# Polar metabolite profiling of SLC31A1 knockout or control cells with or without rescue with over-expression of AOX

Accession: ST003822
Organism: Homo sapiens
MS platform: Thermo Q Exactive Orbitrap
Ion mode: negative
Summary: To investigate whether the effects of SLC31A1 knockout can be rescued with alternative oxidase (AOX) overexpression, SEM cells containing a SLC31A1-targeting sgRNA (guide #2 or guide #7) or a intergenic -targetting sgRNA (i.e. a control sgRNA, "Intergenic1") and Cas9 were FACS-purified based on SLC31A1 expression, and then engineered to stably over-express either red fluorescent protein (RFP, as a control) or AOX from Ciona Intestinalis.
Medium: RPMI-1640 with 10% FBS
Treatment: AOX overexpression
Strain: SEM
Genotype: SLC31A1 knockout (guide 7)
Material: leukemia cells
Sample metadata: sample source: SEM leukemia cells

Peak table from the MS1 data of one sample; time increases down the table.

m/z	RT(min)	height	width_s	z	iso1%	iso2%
120.038	7.07	4.4e5	24	-	-	-
365.036	7.07	3.7e5	37	1	14	-
154.004	7.07	2.7e5	15	-	-	-
271.046	7.07	2.3e5	20	-	-	-
365.015	7.07	2.2e5	12	-	-	-
200.057	7.07	1.9e5	24	-	-	-
123.056	7.07	1.8e5	33	-	-	-
174.041	7.07	1.5e5	19	-	-	-
557.021	7.07	1.4e5	12	-	-	-
251.078	7.07	1.4e5	26	-	-	-
345.065	7.07	1.3e5	9	-	-	-
493.064	7.07	1.1e5	13	-	-	-
189.004	7.07	1.1e5	13	-	-	-
433.063	7.07	1.0e5	36	-	-	-
477.070	7.07	9.9e4	15	-	-	-
573.093	7.07	9.4e4	9	-	-	-
371.063	7.07	9.0e4	25	-	-	-
264.070	7.07	8.6e4	6	-	-	-
397.042	7.09	2.4e5	10	-	-	-
417.069	7.09	1.9e5	21	-	-	-
365.031	7.09	1.8e5	16	-	-	-
389.091	7.09	1.7e5	11	-	-	-
431.065	7.09	7.2e4	16	-	-	-
439.074	7.09	7.1e4	7	-	-	-
161.009	7.09	9.9e5	25	-	-	-
265.057	7.09	9.7e5	31	-	-	-
71.014	7.09	6.4e5	19	-	-	-
217.036	7.09	6.0e5	48	-	-	-
120.070	7.09	5.8e5	15	-	-	-
215.020	7.09	4.9e5	42	-	-	-
460.079	7.09	3.9e5	27	-	-	-
245.030	7.09	3.8e5	26	-	-	-
169.014	7.09	3.5e5	40	-	-	-
365.011	7.09	1.5e5	6	-	-	-
170.010	7.09	1.2e5	13	-	-	-
197.977	7.09	1.2e5	7	-	-	-
219.015	7.09	1.0e5	12	-	-	-
185.009	7.09	1.0e5	7	-	-	-
368.983	7.09	9.6e4	5	-	-	-
249.025	7.09	9.5e4	4	-	-	-
125.002	7.09	9.4e4	34	-	-	-
485.078	7.09	9.3e4	20	-	-	-
254.016	7.09	8.7e4	7	-	-	-
535.112	7.09	7.4e4	7	-	-	-
317.052	7.11	1.9e5	41	-	-	-
625.065	7.11	1.3e5	9	1	22	-
230.011	7.12	9.5e5	18	1	13	13
275.041	7.12	7.6e5	28	-	-	-
231.051	7.12	6.3e5	42	-	-	-
241.021	7.12	4.1e5	15	-	-	-
167.005	7.12	3.3e5	19	-	-	-
336.066	7.12	1.5e5	11	-	-	-
303.072	7.12	1.4e5	40	-	-	-
563.108	7.12	1.0e5	28	-	-	-
279.073	7.12	1.0e5	9	-	-	-
123.015	7.12	9.9e4	30	-	-	-
173.029	7.12	9.6e4	6	-	-	-
151.026	7.12	9.2e4	9	-	-	-
156.030	7.12	8.8e4	10	-	-	-
309.084	7.12	8.4e4	7	-	-	-
343.068	7.13	1.3e5	28	-	-	-
112.988	7.14	7.9e5	6	-	-	-
151.061	7.14	4.7e5	16	-	-	-
199.025	7.14	2.4e5	18	-	-	-
197.031	7.14	2.0e5	15	-	-	-
137.025	7.14	1.9e5	48	-	-	-
115.040	7.14	1.6e5	48	-	-	-
273.073	7.14	1.2e5	37	-	-	-
139.999	7.14	1.2e5	6	-	-	-
266.060	7.14	1.2e5	21	-	-	-
220.083	7.14	1.1e5	7	-	-	-
352.016	7.14	1.1e5	46	-	-	-
182.046	7.14	9.7e4	13	-	-	-
386.974	7.14	8.4e4	12	-	-	-
296.476	7.14	7.5e4	7	-	-	-
357.047	7.14	7.2e4	9	-	-	-
586.994	7.16	1.1e6	3	-	-	-
233.048	7.16	7.4e5	9	1	8	34
260.993	7.16	6.2e5	3	-	-	-
398.961	7.16	1.7e5	4	-	-	-
232.052	7.16	1.3e5	7	-	-	-
351.979	7.16	1.0e5	4	-	-	-
463.082	7.16	9.4e4	27	-	-	-
321.985	7.16	9.1e4	4	-	-	-
276.988	7.16	7.7e5	3	1	19	-
141.019	7.16	7.0e5	16	-	-	-
113.024	7.16	5.4e5	22	-	-	-
287.058	7.16	4.3e5	24	1	16	-
273.977	7.16	4.2e5	3	-	-	-
275.980	7.16	3.7e5	3	-	-	-
182.995	7.16	2.8e5	52	-	-	-
261.980	7.16	2.7e5	3	-	-	-
303.975	7.16	2.6e5	3	-	-	-
159.030	7.16	2.4e5	40	-	-	-
221.030	7.16	2.1e5	3	-	-	-
200.998	7.16	1.9e5	58	-	-	-
261.076	7.16	1.9e5	15	-	-	-
203.056	7.16	1.6e5	24	-	-	-
127.040	7.16	1.6e5	36	-	-	-
232.974	7.16	1.4e5	4	-	-	-
161.046	7.16	1.1e5	12	-	-	-
134.025	7.16	1.1e5	6	-	-	-
242.177	7.16	1.0e5	46	-	-	-
475.070	7.16	1.0e5	19	-	-	-
244.055	7.16	9.2e4	30	-	-	-
153.947	7.16	9.0e4	13	-	-	-
134.007	7.16	8.7e4	7	-	-	-
154.048	7.16	8.0e4	16	-	-	-
127.004	7.19	8.6e5	25	-	-	-
189.022	7.19	5.8e5	15	-	-	-
183.030	7.19	2.9e5	48	-	-	-
72.993	7.19	2.8e5	58	-	-	-
143.035	7.19	2.5e5	40	-	-	-
183.988	7.19	2.1e5	45	-	-	-
105.023	7.19	1.8e5	15	-	-	-
187.098	7.19	1.6e5	34	-	-	-
115.076	7.19	1.5e5	49	-	-	-
260.054	7.19	1.3e5	23	-	-	-
405.028	7.19	1.3e5	16	-	-	-
458.903	7.19	1.2e5	33	-	-	-
113.036	7.19	1.1e5	16	-	-	-
279.073	7.19	1.0e5	37	-	-	-
178.044	7.19	9.8e4	12	-	-	-
423.079	7.19	8.8e4	10	-	-	-
453.089	7.21	5.9e5	25	-	-	-
187.025	7.21	5.6e5	42	-	-	-
294.055	7.21	1.9e5	36	-	-	-
96.009	7.21	1.5e5	48	-	-	-
142.051	7.21	7.4e4	6	-	-	-
303.036	7.24	1.6e6	45	1	32	6
297.047	7.24	3.0e5	19	-	-	-
369.003	7.24	2.1e5	63	-	-	-
214.036	7.24	1.8e5	25	-	-	-
532.121	7.24	1.3e5	25	1	23	-
454.093	7.24	1.2e5	19	-	-	-
139.040	7.24	9.3e4	9	-	-	-
488.097	7.24	7.7e4	16	-	-	-
180.067	7.26	1.3e6	15	1	10	-
375.075	7.26	1.1e6	24	1	16	-
106.023	7.26	1.0e6	21	-	-	-
218.036	7.26	9.1e5	13	-	-	-
259.046	7.26	9.1e5	42	-	-	-
243.051	7.26	8.7e5	40	-	-	-
141.020	7.26	7.1e5	34	-	-	-
149.046	7.26	6.8e5	25	-	-	-
153.020	7.26	6.4e5	34	-	-	-
125.025	7.26	2.6e5	54	-	-	-
105.023	7.26	2.5e5	13	-	-	-
107.024	7.26	2.4e5	21	-	-	-
393.068	7.26	1.8e5	21	1	11	-
201.982	7.26	1.7e5	48	-	-	-
228.997	7.26	1.7e5	27	-	-	-
166.055	7.26	1.6e5	39	-	-	-
104.991	7.26	1.2e5	16	-	-	-
185.046	7.26	1.1e5	25	-	-	-
394.992	7.26	9.8e4	7	-	-	-
195.030	7.26	7.9e4	13	-	-	-
286.061	7.26	7.1e4	30	-	-	-
375.076	7.28	7.6e5	24	1	24	-
374.079	7.28	3.1e5	21	-	-	-
530.121	7.28	1.4e5	21	-	-	-
261.085	7.28	8.7e4	18	-	-	-
190.094	7.29	1.5e6	13	-	-	-
293.052	7.29	1.5e6	45	-	-	-
206.031	7.29	1.3e6	33	1	6	-
531.117	7.29	6.3e5	21	-	-	-
351.012	7.29	6.2e5	61	-	-	-
487.094	7.29	3.8e5	22	-	-	-
345.084	7.29	3.6e5	31	-	-	-
476.086	7.29	3.4e5	22	-	-	-
193.036	7.29	2.8e5	46	-	-	-
425.058	7.29	2.4e5	15	-	-	-
406.044	7.29	2.4e5	22	-	-	-
469.084	7.29	2.2e5	27	-	-	-
146.025	7.29	1.7e5	49	-	-	-
279.036	7.29	1.3e5	18	-	-	-
251.041	7.29	1.1e5	21	-	-	-
105.048	7.29	1.1e5	21	-	-	-
189.091	7.29	1.0e5	12	-	-	-
547.112	7.29	8.6e4	10	-	-	-
242.029	7.31	3.1e5	30	1	22	-
256.237	7.31	1.1e5	53	-	-	-
301.069	7.31	1.1e5	16	-	-	-
109.029	7.31	1.1e5	10	-	-	-
116.007	7.31	9.8e4	9	-	-	-
97.029	7.31	7.2e4	10	-	-	-
257.031	7.34	1.4e6	24	-	-	-
320.044	7.34	2.2e5	21	-	-	-
396.971	7.34	2.1e5	6	-	-	-
139.005	7.34	1.4e5	9	-	-	-
225.041	7.34	1.4e5	40	-	-	-
241.036	7.34	1.3e5	46	-	-	-
216.015	7.34	1.3e5	36	-	-	-
170.010	7.34	1.1e5	19	-	-	-
151.994	7.34	9.9e4	36	-	-	-
154.996	7.34	9.8e4	6	-	-	-
505.103	7.34	7.2e4	31	-	-	-
449.057	7.36	1.4e5	10	-	-	-
515.089	7.36	8.2e4	25	1	17	-
225.004	7.36	7.2e4	13	-	-	-
